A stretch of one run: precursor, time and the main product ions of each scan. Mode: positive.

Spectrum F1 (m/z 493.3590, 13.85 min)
<pre>
57.0709 = 8%
67.0581 = 7%
79.0566 = 4%
103.9581 = 4%
105.0759 = 4%
109.1050 = 12%
116.0545 = 6%
119.0883 = 4%
127.1156 = 65%
133.1096 = 6%
172.0223 = 7%
172.1232 = 10%
233.0393 = 4%
251.0466 = 7%
292.1064 = 6%
327.0834 = 100%
327.2629 = 31%
328.2589 = 10%
349.2431 = 5%
383.1474 = 19%
384.1685 = 5%
439.2160 = 4%
</pre>

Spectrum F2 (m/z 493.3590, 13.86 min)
<pre>
83.0860 = 5%
85.0686 = 2%
106.0888 = 3%
109.1038 = 10%
116.0547 = 4%
127.1160 = 26%
152.0684 = 5%
172.1179 = 8%
204.0930 = 10%
234.0421 = 4%
251.9758 = 3%
258.0369 = 3%
267.1252 = 13%
270.2497 = 3%
291.0947 = 3%
327.0834 = 100%
327.2586 = 25%
328.0873 = 8%
383.1437 = 11%
384.1506 = 3%
439.2043 = 9%
440.1895 = 5%
</pre>

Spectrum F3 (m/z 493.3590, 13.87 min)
<pre>
103.9582 = 3%
106.0599 = 6%
109.1048 = 15%
116.0563 = 8%
120.0954 = 4%
127.1150 = 18%
128.1236 = 3%
172.1191 = 10%
215.0236 = 4%
251.0524 = 6%
252.0876 = 4%
259.0381 = 3%
267.1320 = 3%
280.0848 = 4%
299.9983 = 4%
327.0814 = 100%
327.2549 = 7%
328.0896 = 23%
383.1484 = 26%
384.1335 = 5%
385.2078 = 4%
439.2081 = 7%
</pre>

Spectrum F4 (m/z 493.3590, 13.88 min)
<pre>
57.0809 = 3%
81.0716 = 6%
109.1038 = 7%
111.1075 = 3%
127.1141 = 27%
140.1440 = 3%
172.1202 = 13%
204.0955 = 4%
210.8200 = 3%
227.0797 = 4%
228.0927 = 7%
251.0493 = 5%
287.1539 = 3%
293.1352 = 3%
299.2879 = 4%
309.0656 = 7%
320.1579 = 5%
327.0847 = 100%
327.2606 = 18%
334.1734 = 4%
383.1456 = 29%
439.1997 = 7%
</pre>

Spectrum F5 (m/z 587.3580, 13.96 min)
<pre>
170.0084 = 4%
171.0201 = 3%
210.0347 = 4%
211.0464 = 4%
223.0437 = 5%
224.0533 = 10%
225.0578 = 7%
226.0545 = 3%
278.1018 = 15%
280.1028 = 5%
358.1642 = 8%
373.1763 = 37%
374.1794 = 7%
375.1750 = 12%
385.1764 = 100%
386.1800 = 22%
387.1756 = 42%
388.1781 = 5%
419.1647 = 69%
420.1686 = 17%
421.1635 = 35%
422.1661 = 4%
</pre>

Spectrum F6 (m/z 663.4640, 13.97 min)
<pre>
124.0892 = 3%
251.0510 = 3%
327.0847 = 25%
328.0881 = 4%
383.1462 = 49%
384.1505 = 8%
439.2108 = 83%
440.2140 = 15%
495.2744 = 100%
496.2765 = 23%
497.2775 = 3%
551.3359 = 9%
552.3442 = 3%
</pre>

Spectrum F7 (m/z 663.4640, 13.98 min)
<pre>
251.0537 = 2%
327.0837 = 26%
328.0882 = 3%
383.1465 = 48%
384.1502 = 8%
439.2097 = 75%
440.2142 = 16%
495.2738 = 100%
496.2790 = 21%
497.2820 = 2%
551.3361 = 9%
552.3459 = 3%
</pre>

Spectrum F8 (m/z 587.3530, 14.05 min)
<pre>
170.0102 = 5%
211.0445 = 2%
223.0431 = 5%
224.0535 = 9%
225.0583 = 5%
226.0565 = 3%
278.1004 = 10%
280.1024 = 3%
358.1629 = 8%
360.1628 = 2%
373.1756 = 9%
375.1757 = 4%
383.1595 = 4%
385.1758 = 100%
386.1787 = 23%
387.1752 = 44%
388.1766 = 5%
419.1652 = 54%
420.1691 = 13%
421.1628 = 26%
422.1648 = 3%
</pre>

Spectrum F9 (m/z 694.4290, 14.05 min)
<pre>
224.0533 = 3%
278.0984 = 2%
331.1267 = 4%
385.1732 = 3%
438.2017 = 2%
480.2512 = 11%
481.2541 = 3%
482.2536 = 5%
492.2502 = 49%
493.2544 = 10%
494.2499 = 16%
495.2531 = 2%
526.2393 = 100%
527.2426 = 29%
528.2376 = 44%
529.2399 = 6%
</pre>

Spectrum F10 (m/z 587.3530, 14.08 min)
<pre>
170.0119 = 5%
171.0196 = 2%
211.0476 = 2%
223.0445 = 5%
224.0530 = 6%
225.0577 = 3%
226.0567 = 3%
277.0873 = 2%
278.1007 = 6%
280.0988 = 2%
358.1615 = 5%
373.1756 = 6%
375.1735 = 3%
383.1616 = 4%
385.1753 = 100%
386.1794 = 22%
387.1753 = 39%
388.1754 = 4%
419.1647 = 47%
420.1676 = 10%
421.1630 = 23%
</pre>

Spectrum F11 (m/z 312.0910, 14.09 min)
<pre>
79.0583 = 46%
91.0577 = 44%
93.0715 = 29%
102.9509 = 15%
105.0743 = 33%
107.0879 = 80%
115.9581 = 34%
116.9804 = 17%
142.9803 = 25%
143.0013 = 15%
154.9953 = 12%
168.9948 = 30%
170.0110 = 22%
171.0102 = 23%
171.0290 = 100%
173.0243 = 56%
174.0284 = 15%
181.0122 = 19%
199.0591 = 14%
224.0544 = 39%
251.0948 = 14%
278.1011 = 46%
</pre>

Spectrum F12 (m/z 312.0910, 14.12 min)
<pre>
79.0562 = 41%
91.0583 = 43%
93.0696 = 26%
102.9515 = 28%
105.0729 = 55%
107.0884 = 56%
115.9601 = 52%
117.0703 = 18%
117.9574 = 30%
117.9893 = 15%
132.0827 = 22%
140.9783 = 22%
146.0999 = 16%
148.9393 = 16%
154.9939 = 25%
156.9963 = 30%
169.0062 = 35%
170.0148 = 61%
171.0284 = 100%
183.0248 = 19%
278.0975 = 23%
280.0995 = 19%
</pre>

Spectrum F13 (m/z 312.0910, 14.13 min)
<pre>
79.0592 = 35%
91.0578 = 57%
93.0724 = 28%
95.0914 = 24%
105.0751 = 42%
107.0894 = 94%
115.9587 = 42%
117.9586 = 42%
128.9804 = 30%
140.9790 = 47%
142.9920 = 22%
143.9890 = 34%
155.0011 = 24%
155.9981 = 71%
170.0188 = 100%
171.0282 = 75%
172.0071 = 27%
172.0326 = 30%
173.0230 = 39%
253.0892 = 32%
278.1069 = 75%
279.1127 = 34%
</pre>

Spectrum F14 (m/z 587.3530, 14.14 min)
<pre>
170.0123 = 4%
171.0183 = 3%
223.0415 = 5%
224.0539 = 5%
225.0529 = 4%
278.1013 = 3%
305.1137 = 2%
331.1253 = 2%
358.1624 = 6%
373.1762 = 5%
383.1578 = 5%
385.1757 = 100%
386.1794 = 17%
387.1747 = 35%
388.1787 = 3%
419.1648 = 39%
420.1682 = 6%
421.1644 = 13%
</pre>

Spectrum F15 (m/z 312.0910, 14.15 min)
<pre>
77.0439 = 19%
79.0564 = 38%
91.0565 = 22%
93.0730 = 18%
105.0715 = 19%
106.0656 = 17%
107.0906 = 52%
115.9582 = 29%
117.9586 = 22%
117.9902 = 15%
142.9917 = 15%
157.0092 = 19%
168.9953 = 16%
169.0126 = 24%
170.0161 = 59%
171.0265 = 100%
172.0290 = 16%
173.0296 = 28%
173.0468 = 14%
195.0269 = 14%
251.0893 = 16%
278.1045 = 55%
</pre>

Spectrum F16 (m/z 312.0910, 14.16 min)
<pre>
77.0404 = 33%
91.0583 = 46%
93.0680 = 17%
95.0931 = 16%
102.9476 = 31%
107.0885 = 49%
115.9590 = 37%
117.0756 = 23%
117.9873 = 19%
118.0679 = 18%
119.0875 = 16%
132.0948 = 17%
140.9706 = 35%
141.9818 = 16%
142.9938 = 16%
168.9993 = 42%
170.0163 = 40%
171.0276 = 100%
172.0291 = 17%
173.0273 = 52%
181.0064 = 22%
278.0935 = 49%
</pre>

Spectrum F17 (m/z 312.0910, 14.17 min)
<pre>
77.0406 = 23%
79.0560 = 65%
91.0565 = 77%
105.0727 = 69%
107.0908 = 44%
115.9543 = 63%
129.9750 = 24%
140.9800 = 38%
141.9870 = 24%
146.1031 = 31%
155.9911 = 23%
169.0048 = 22%
170.0058 = 39%
170.0242 = 32%
171.0180 = 58%
171.0307 = 24%
172.0271 = 44%
222.0459 = 43%
251.0901 = 41%
276.0763 = 24%
278.1046 = 100%
279.1076 = 46%
</pre>

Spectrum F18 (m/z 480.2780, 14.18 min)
<pre>
107.0886 = 3%
169.0065 = 2%
170.0175 = 9%
171.0229 = 7%
172.0197 = 4%
173.0201 = 3%
223.0458 = 2%
224.0512 = 3%
251.0893 = 7%
253.0883 = 3%
266.1031 = 2%
267.1206 = 3%
276.0856 = 5%
278.1015 = 100%
279.1063 = 18%
280.1007 = 41%
281.1037 = 4%
312.0899 = 18%
313.0936 = 2%
314.0892 = 7%
</pre>

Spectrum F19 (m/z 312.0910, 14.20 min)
<pre>
79.0571 = 38%
85.0056 = 15%
91.0574 = 45%
95.0877 = 18%
107.0893 = 100%
115.9582 = 16%
117.9577 = 32%
120.0026 = 22%
140.9760 = 30%
143.9805 = 18%
154.9959 = 24%
169.0145 = 19%
170.0162 = 64%
171.0079 = 23%
171.0174 = 15%
171.0256 = 17%
173.0346 = 19%
174.0021 = 15%
197.0388 = 57%
198.0382 = 19%
278.1120 = 20%
280.1036 = 17%
</pre>

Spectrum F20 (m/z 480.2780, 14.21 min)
<pre>
107.0881 = 2%
157.0040 = 2%
170.0177 = 8%
171.0214 = 7%
172.0173 = 3%
223.0401 = 2%
224.0521 = 3%
251.0892 = 6%
253.0890 = 2%
266.1021 = 3%
267.1211 = 3%
276.0859 = 4%
278.1014 = 100%
279.1067 = 14%
280.1001 = 44%
281.1054 = 4%
312.0892 = 16%
313.0952 = 3%
314.0896 = 7%
</pre>

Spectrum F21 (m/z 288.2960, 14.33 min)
<pre>
57.0690 = 8%
70.0659 = 34%
70.0723 = 12%
85.1074 = 7%
88.0790 = 100%
98.1012 = 4%
100.0796 = 4%
106.0881 = 71%
112.1150 = 4%
120.0612 = 5%
149.0859 = 8%
162.9955 = 4%
178.9672 = 10%
179.0031 = 4%
184.9065 = 4%
205.0098 = 5%
223.0405 = 10%
228.0874 = 13%
245.1216 = 6%
250.9758 = 7%
270.2765 = 29%
288.2918 = 40%
</pre>

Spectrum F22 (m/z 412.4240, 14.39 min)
<pre>
79.0573 = 2%
95.0890 = 5%
107.0885 = 8%
116.0574 = 3%
116.9813 = 12%
142.9951 = 5%
150.9665 = 8%
159.0271 = 37%
161.0249 = 6%
169.0098 = 4%
171.0269 = 37%
172.1191 = 2%
173.0259 = 3%
205.0170 = 17%
207.0137 = 4%
212.2419 = 25%
213.2506 = 2%
226.2193 = 3%
227.2072 = 6%
230.2528 = 100%
231.2585 = 14%
394.4109 = 2%
</pre>

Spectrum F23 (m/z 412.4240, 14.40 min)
<pre>
85.1051 = 2%
91.0581 = 3%
95.0885 = 5%
107.0886 = 5%
116.0572 = 3%
116.9803 = 5%
159.0274 = 30%
161.0267 = 3%
171.0278 = 21%
173.0247 = 2%
177.0362 = 2%
205.0169 = 12%
212.2442 = 23%
213.2464 = 4%
227.2080 = 7%
230.2529 = 100%
231.2570 = 9%
394.4119 = 3%
</pre>

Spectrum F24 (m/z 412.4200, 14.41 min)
<pre>
95.0882 = 3%
107.0891 = 5%
116.9792 = 6%
150.9691 = 3%
159.0266 = 22%
161.0262 = 4%
171.0273 = 21%
205.0157 = 9%
212.2423 = 23%
213.2463 = 3%
227.2060 = 9%
230.2531 = 100%
231.2564 = 12%
</pre>

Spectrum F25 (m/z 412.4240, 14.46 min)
<pre>
85.1049 = 2%
95.0889 = 2%
107.0873 = 3%
109.1022 = 2%
116.0573 = 2%
116.9782 = 3%
150.9675 = 2%
159.0273 = 15%
171.0273 = 17%
205.0175 = 9%
212.2435 = 18%
213.2444 = 3%
227.2047 = 11%
228.2107 = 3%
230.2525 = 100%
231.2550 = 9%
394.4081 = 3%
</pre>

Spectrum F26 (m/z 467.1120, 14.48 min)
<pre>
97.1021 = 5%
109.0850 = 5%
116.0541 = 5%
153.0996 = 17%
169.0154 = 5%
172.1119 = 5%
172.1225 = 5%
173.0951 = 6%
186.2297 = 5%
199.0598 = 11%
221.2319 = 5%
224.0484 = 5%
227.2666 = 5%
255.0833 = 11%
255.1442 = 6%
268.1367 = 7%
270.2922 = 4%
298.3061 = 5%
324.1561 = 5%
339.3029 = 5%
393.3539 = 5%
467.1115 = 100%
</pre>

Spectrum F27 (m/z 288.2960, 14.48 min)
<pre>
70.0637 = 7%
70.0696 = 26%
71.0728 = 5%
85.1113 = 4%
86.0617 = 4%
88.0790 = 100%
89.0809 = 4%
91.0526 = 5%
94.0799 = 4%
102.0962 = 5%
102.1042 = 4%
106.0906 = 49%
124.0882 = 4%
150.0807 = 8%
206.0168 = 4%
207.0184 = 5%
209.0827 = 4%
223.0284 = 4%
265.0393 = 4%
268.9880 = 4%
270.2839 = 21%
288.2953 = 16%
</pre>

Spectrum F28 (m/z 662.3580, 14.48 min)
<pre>
69.0722 = 10%
83.0890 = 12%
109.1049 = 9%
116.0558 = 39%
157.1032 = 8%
172.1189 = 100%
173.1240 = 8%
183.1203 = 8%
199.1525 = 13%
209.1337 = 11%
211.1515 = 15%
213.1691 = 9%
237.1654 = 10%
251.1832 = 26%
252.1893 = 17%
253.1992 = 31%
293.2303 = 15%
361.2883 = 9%
377.3248 = 25%
439.2414 = 8%
457.2552 = 31%
459.2548 = 10%
</pre>

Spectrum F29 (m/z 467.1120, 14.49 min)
<pre>
70.0683 = 7%
88.0796 = 5%
105.0776 = 5%
116.0571 = 5%
127.0764 = 9%
129.0579 = 5%
142.0782 = 6%
155.9858 = 6%
183.1184 = 8%
197.1371 = 5%
200.2424 = 6%
205.0247 = 5%
223.0408 = 8%
241.2329 = 9%
257.1734 = 6%
267.0146 = 6%
267.0823 = 6%
314.0182 = 7%
399.2079 = 6%
433.2594 = 8%
437.4031 = 5%
467.1093 = 100%
</pre>

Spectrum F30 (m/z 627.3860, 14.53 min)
<pre>
223.0467 = 4%
224.0539 = 8%
225.0582 = 6%
226.0524 = 5%
277.0908 = 3%
278.0995 = 6%
279.1074 = 4%
332.1472 = 5%
334.1444 = 3%
385.1731 = 3%
412.2077 = 3%
427.2235 = 49%
428.2286 = 13%
429.2228 = 16%
439.2246 = 100%
440.2316 = 37%
441.2245 = 35%
442.2361 = 7%
473.2130 = 85%
474.2189 = 25%
475.2123 = 37%
476.2138 = 6%
</pre>

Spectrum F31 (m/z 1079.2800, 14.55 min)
<pre>
1077.2772 = 4%
1079.2780 = 100%
</pre>

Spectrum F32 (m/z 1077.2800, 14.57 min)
<pre>
356.0654 = 1%
907.5500 = 1%
995.1115 = 1%
1077.2793 = 100%
</pre>

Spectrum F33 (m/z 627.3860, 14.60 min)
<pre>
136.0422 = 2%
170.0163 = 3%
223.0473 = 5%
224.0527 = 6%
225.0638 = 3%
277.0914 = 3%
278.1020 = 6%
332.1512 = 2%
412.2122 = 3%
427.2218 = 22%
428.2276 = 7%
429.2220 = 8%
430.2320 = 2%
439.2235 = 100%
440.2298 = 30%
441.2254 = 32%
442.2295 = 7%
473.2137 = 66%
474.2192 = 19%
475.2118 = 27%
476.2145 = 5%
625.4709 = 2%
</pre>

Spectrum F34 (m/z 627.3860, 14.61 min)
<pre>
210.0339 = 3%
223.0441 = 5%
224.0523 = 7%
225.0645 = 3%
226.0576 = 3%
227.0587 = 3%
277.0905 = 3%
278.0985 = 5%
332.1414 = 5%
385.1761 = 3%
412.2128 = 3%
427.2228 = 24%
428.2350 = 6%
429.2214 = 9%
439.2233 = 100%
440.2353 = 27%
441.2244 = 38%
442.2308 = 5%
473.2133 = 65%
474.2178 = 15%
475.2125 = 23%
476.2084 = 3%
</pre>

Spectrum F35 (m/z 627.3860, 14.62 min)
<pre>
223.0454 = 5%
224.0544 = 5%
225.0573 = 4%
226.0511 = 3%
277.0924 = 3%
278.0981 = 6%
332.1514 = 4%
334.1533 = 3%
404.1295 = 3%
412.2085 = 4%
427.2235 = 23%
428.2339 = 7%
429.2239 = 13%
437.2041 = 3%
439.2242 = 100%
440.2335 = 36%
441.2253 = 39%
442.2331 = 8%
473.2120 = 72%
474.2195 = 21%
475.2107 = 27%
476.2209 = 4%
</pre>

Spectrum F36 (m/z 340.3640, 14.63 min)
<pre>
55.0563 = 5%
69.0731 = 6%
73.0452 = 5%
74.0689 = 5%
79.0532 = 7%
83.0922 = 5%
88.0777 = 50%
95.0945 = 5%
97.1030 = 8%
99.0703 = 6%
102.0964 = 20%
116.0542 = 8%
116.1189 = 6%
118.0551 = 8%
152.0289 = 6%
153.1659 = 6%
174.2148 = 7%
204.1047 = 8%
242.2524 = 9%
270.2822 = 5%
318.0065 = 7%
340.3632 = 100%
</pre>

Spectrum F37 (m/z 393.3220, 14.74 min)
<pre>
95.0875 = 7%
109.1050 = 10%
141.0691 = 8%
143.0911 = 7%
145.1039 = 8%
155.0917 = 9%
157.1075 = 9%
169.1048 = 10%
170.1143 = 11%
171.1199 = 8%
173.0996 = 8%
181.1044 = 7%
183.1194 = 15%
197.1378 = 7%
209.1337 = 19%
224.1597 = 19%
239.1501 = 10%
253.1639 = 64%
254.1674 = 11%
268.1879 = 100%
269.1906 = 15%
352.3639 = 7%
</pre>

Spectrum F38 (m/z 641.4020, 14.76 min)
<pre>
210.0370 = 3%
211.0478 = 5%
224.0549 = 8%
225.0626 = 3%
226.0555 = 3%
278.1016 = 7%
332.1493 = 7%
334.1469 = 3%
385.1749 = 3%
412.2121 = 3%
427.2230 = 100%
428.2340 = 41%
429.2232 = 40%
430.2349 = 6%
439.2228 = 59%
440.2336 = 22%
441.2246 = 22%
442.2336 = 4%
473.2118 = 86%
474.2205 = 28%
475.2101 = 44%
476.2169 = 7%
</pre>

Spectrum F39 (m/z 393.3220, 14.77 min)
<pre>
83.0893 = 8%
97.0661 = 7%
109.1035 = 13%
129.0738 = 9%
141.0747 = 7%
155.0888 = 11%
157.1076 = 7%
170.1123 = 9%
171.1167 = 8%
173.1022 = 7%
181.1087 = 9%
183.1225 = 14%
195.1201 = 9%
197.1360 = 13%
199.1158 = 8%
209.1367 = 25%
214.1351 = 8%
224.1599 = 11%
253.1641 = 51%
267.1808 = 8%
268.1868 = 100%
269.1936 = 18%
</pre>

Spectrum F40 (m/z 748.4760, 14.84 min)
<pre>
331.1297 = 3%
534.2972 = 16%
535.3049 = 6%
536.2968 = 4%
546.2980 = 36%
547.3083 = 16%
548.3012 = 13%
549.3077 = 2%
580.2867 = 100%
581.2922 = 40%
582.2872 = 48%
583.2907 = 6%
</pre>

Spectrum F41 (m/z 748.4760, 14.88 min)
<pre>
224.0530 = 2%
278.1005 = 2%
385.1712 = 2%
534.2994 = 16%
535.3059 = 4%
536.3017 = 5%
546.2981 = 40%
547.3077 = 18%
548.3017 = 16%
549.3072 = 3%
580.2873 = 100%
581.2919 = 41%
582.2865 = 48%
583.2938 = 6%
</pre>

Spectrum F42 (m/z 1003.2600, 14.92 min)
<pre>
848.4835 = 2%
849.4927 = 2%
850.4888 = 2%
1003.2581 = 100%
</pre>

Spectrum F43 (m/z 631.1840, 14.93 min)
<pre>
116.0539 = 3%
142.0749 = 2%
207.2020 = 2%
209.1057 = 4%
265.0871 = 4%
303.2399 = 4%
322.0625 = 2%
335.1404 = 2%
343.0192 = 3%
344.0305 = 3%
346.1264 = 5%
347.7650 = 2%
353.2276 = 3%
353.2562 = 2%
358.0508 = 4%
385.1674 = 3%
396.8923 = 2%
441.2310 = 3%
442.2147 = 2%
442.2477 = 6%
443.2426 = 3%
631.1818 = 100%
</pre>

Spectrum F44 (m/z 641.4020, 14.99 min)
<pre>
170.0153 = 3%
210.0370 = 2%
223.0447 = 5%
224.0542 = 10%
225.0672 = 3%
226.0546 = 3%
277.0906 = 4%
278.0990 = 6%
332.1473 = 4%
412.2116 = 4%
427.2244 = 30%
428.2366 = 16%
429.2256 = 11%
430.2351 = 2%
439.2238 = 100%
440.2309 = 34%
441.2241 = 42%
442.2292 = 7%
473.2120 = 74%
474.2183 = 24%
475.2121 = 37%
476.2165 = 6%
</pre>

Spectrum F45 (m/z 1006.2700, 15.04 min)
<pre>
850.4839 = 2%
851.4954 = 2%
852.5399 = 1%
1004.2676 = 3%
1006.2591 = 100%
</pre>

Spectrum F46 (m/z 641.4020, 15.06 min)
<pre>
170.0148 = 3%
223.0462 = 4%
224.0535 = 8%
225.0556 = 4%
277.0903 = 4%
278.1014 = 6%
332.1483 = 3%
385.1772 = 2%
412.2100 = 3%
427.2243 = 17%
428.2395 = 12%
429.2271 = 7%
430.2366 = 3%
437.2089 = 3%
439.2241 = 100%
440.2327 = 39%
441.2249 = 41%
442.2309 = 8%
473.2124 = 59%
474.2199 = 21%
475.2118 = 29%
476.2184 = 4%
</pre>

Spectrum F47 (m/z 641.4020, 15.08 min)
<pre>
170.0170 = 2%
223.0450 = 4%
224.0547 = 7%
225.0612 = 3%
277.0895 = 3%
278.0975 = 5%
279.0963 = 2%
332.1468 = 3%
412.2131 = 2%
427.2238 = 12%
428.2393 = 13%
429.2308 = 6%
430.2371 = 3%
437.2081 = 3%
439.2238 = 100%
440.2328 = 38%
441.2242 = 45%
442.2336 = 8%
473.2127 = 54%
474.2210 = 22%
475.2115 = 28%
476.2224 = 4%
</pre>

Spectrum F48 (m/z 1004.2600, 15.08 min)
<pre>
569.2787 = 1%
804.5163 = 1%
815.5108 = 1%
848.4803 = 4%
849.4915 = 6%
850.4877 = 7%
851.4960 = 3%
852.4862 = 1%
1002.7191 = 1%
1004.2589 = 100%
</pre>

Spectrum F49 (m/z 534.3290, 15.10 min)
<pre>
157.0085 = 3%
170.0150 = 6%
171.0214 = 4%
172.0342 = 5%
210.0389 = 4%
211.0462 = 6%
223.0465 = 4%
224.0526 = 4%
225.0741 = 3%
252.0857 = 3%
253.0914 = 4%
320.1494 = 100%
321.1526 = 13%
322.1481 = 41%
323.1505 = 4%
330.1335 = 4%
332.1491 = 80%
333.1517 = 12%
334.1479 = 32%
366.1375 = 32%
367.1421 = 5%
368.1352 = 14%
</pre>

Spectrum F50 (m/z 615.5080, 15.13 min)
<pre>
88.0206 = 6%
91.0606 = 5%
92.0589 = 3%
105.0730 = 5%
116.0611 = 8%
120.0987 = 4%
147.1278 = 4%
148.1278 = 3%
157.9840 = 4%
171.1195 = 5%
245.8114 = 3%
265.0796 = 3%
298.3109 = 4%
333.1685 = 3%
339.2885 = 4%
359.2601 = 3%
367.1519 = 5%
386.1846 = 4%
387.2435 = 11%
440.3481 = 5%
548.3670 = 4%
615.5045 = 100%
</pre>

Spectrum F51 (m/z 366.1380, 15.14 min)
<pre>
91.0573 = 44%
93.0731 = 44%
95.0850 = 47%
105.0754 = 37%
107.0880 = 76%
115.9472 = 36%
160.0149 = 52%
168.9948 = 42%
170.0145 = 61%
171.0272 = 100%
173.0078 = 46%
189.0289 = 35%
199.0531 = 80%
209.0381 = 34%
210.0373 = 46%
211.0504 = 39%
226.0540 = 44%
252.0818 = 70%
278.0981 = 35%
320.1469 = 96%
321.1517 = 43%
332.1390 = 60%
</pre>

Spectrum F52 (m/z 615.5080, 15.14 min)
<pre>
105.0790 = 3%
107.0838 = 4%
109.1105 = 3%
121.1076 = 3%
139.0773 = 2%
149.1337 = 2%
177.1729 = 2%
204.0864 = 3%
222.0427 = 3%
225.0434 = 4%
259.1952 = 3%
313.2773 = 4%
332.1479 = 4%
335.1852 = 2%
366.1289 = 3%
402.1956 = 4%
429.2776 = 3%
449.1327 = 7%
474.5580 = 3%
556.4244 = 3%
570.3289 = 3%
615.5043 = 100%
</pre>

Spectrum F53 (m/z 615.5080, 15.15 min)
<pre>
93.0767 = 3%
95.0915 = 5%
107.0873 = 3%
116.0587 = 9%
168.9846 = 7%
172.0187 = 5%
172.1357 = 8%
177.1301 = 4%
206.0934 = 4%
220.0639 = 5%
226.0486 = 10%
387.1696 = 3%
403.2690 = 4%
433.2750 = 5%
489.8895 = 4%
527.4137 = 4%
533.7125 = 4%
537.2745 = 4%
577.3395 = 4%
581.3311 = 3%
600.3196 = 4%
615.5062 = 100%
</pre>

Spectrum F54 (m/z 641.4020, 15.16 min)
<pre>
170.0169 = 2%
210.0350 = 2%
223.0455 = 4%
224.0544 = 7%
225.0650 = 3%
277.0903 = 5%
278.1006 = 5%
427.2233 = 9%
428.2411 = 18%
429.2359 = 6%
430.2398 = 3%
437.2077 = 3%
439.2233 = 100%
440.2354 = 49%
441.2255 = 39%
442.2356 = 9%
473.2123 = 41%
474.2237 = 20%
475.2142 = 21%
476.2236 = 4%
</pre>

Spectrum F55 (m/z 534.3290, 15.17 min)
<pre>
170.0160 = 9%
171.0239 = 6%
172.0309 = 7%
210.0393 = 4%
211.0457 = 6%
223.0449 = 7%
224.0533 = 5%
225.0710 = 5%
252.0849 = 4%
278.1014 = 4%
305.1372 = 5%
320.1492 = 77%
321.1525 = 11%
322.1479 = 30%
330.1340 = 5%
332.1491 = 100%
333.1523 = 17%
334.1480 = 41%
335.1513 = 4%
366.1380 = 36%
367.1399 = 6%
368.1356 = 16%
</pre>

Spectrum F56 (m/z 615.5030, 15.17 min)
<pre>
83.0891 = 3%
91.0571 = 3%
93.0778 = 3%
118.0495 = 3%
135.1270 = 2%
171.0036 = 11%
172.0378 = 6%
183.0448 = 4%
291.1600 = 3%
313.2797 = 4%
320.1420 = 5%
334.1551 = 3%
385.1621 = 3%
427.1788 = 4%
428.2102 = 5%
456.1200 = 3%
547.3419 = 3%
547.4822 = 4%
549.3344 = 5%
559.3235 = 3%
593.1109 = 3%
615.5023 = 100%
</pre>

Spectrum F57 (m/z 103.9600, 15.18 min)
<pre>
67.0593 = 45%
77.0444 = 32%
92.0550 = 100%
93.0607 = 31%
</pre>

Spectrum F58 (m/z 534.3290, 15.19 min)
<pre>
170.0154 = 8%
171.0232 = 4%
172.0363 = 3%
210.0398 = 3%
211.0470 = 5%
223.0458 = 5%
224.0561 = 4%
225.0733 = 3%
252.0856 = 4%
254.0953 = 3%
305.1367 = 4%
320.1492 = 67%
321.1527 = 9%
322.1487 = 23%
330.1330 = 7%
332.1494 = 100%
333.1532 = 18%
334.1491 = 43%
335.1514 = 5%
366.1382 = 36%
367.1409 = 6%
368.1361 = 16%
</pre>

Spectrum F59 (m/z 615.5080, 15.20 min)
<pre>
95.0566 = 4%
105.0632 = 11%
109.1091 = 3%
111.1206 = 7%
155.0582 = 3%
202.0265 = 5%
205.1658 = 3%
252.0837 = 3%
267.1272 = 9%
276.1877 = 4%
282.0511 = 3%
284.2608 = 5%
332.1450 = 5%
360.1726 = 4%
420.3196 = 5%
440.2118 = 5%
551.3683 = 3%
555.4283 = 4%
556.4161 = 6%
598.9342 = 4%
600.8672 = 5%
615.5079 = 100%
</pre>

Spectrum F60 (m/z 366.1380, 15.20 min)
<pre>
79.0581 = 22%
105.0748 = 33%
119.0901 = 31%
128.9811 = 25%
141.9743 = 21%
142.9934 = 25%
157.0034 = 34%
158.0197 = 64%
160.1167 = 35%
169.0101 = 25%
170.0193 = 94%
171.0286 = 100%
172.0418 = 34%
173.0242 = 50%
210.0372 = 40%
212.0335 = 23%
224.0488 = 30%
225.0712 = 37%
226.0602 = 24%
324.3362 = 27%
332.1467 = 85%
334.1375 = 31%
</pre>

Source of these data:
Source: Bacillus velezensis and Gaeumannomyces graminis
MS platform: Xevo G2 Q-Tof
Preparation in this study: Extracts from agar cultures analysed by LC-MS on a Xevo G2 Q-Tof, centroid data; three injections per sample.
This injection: setting: co-culture zone, pathogen side; treatment: co-culture with G. graminis
Title: Cocultivos B. velezensis contra patogenos B. glumae, G. graminis y R. solani
Keywords: coculture
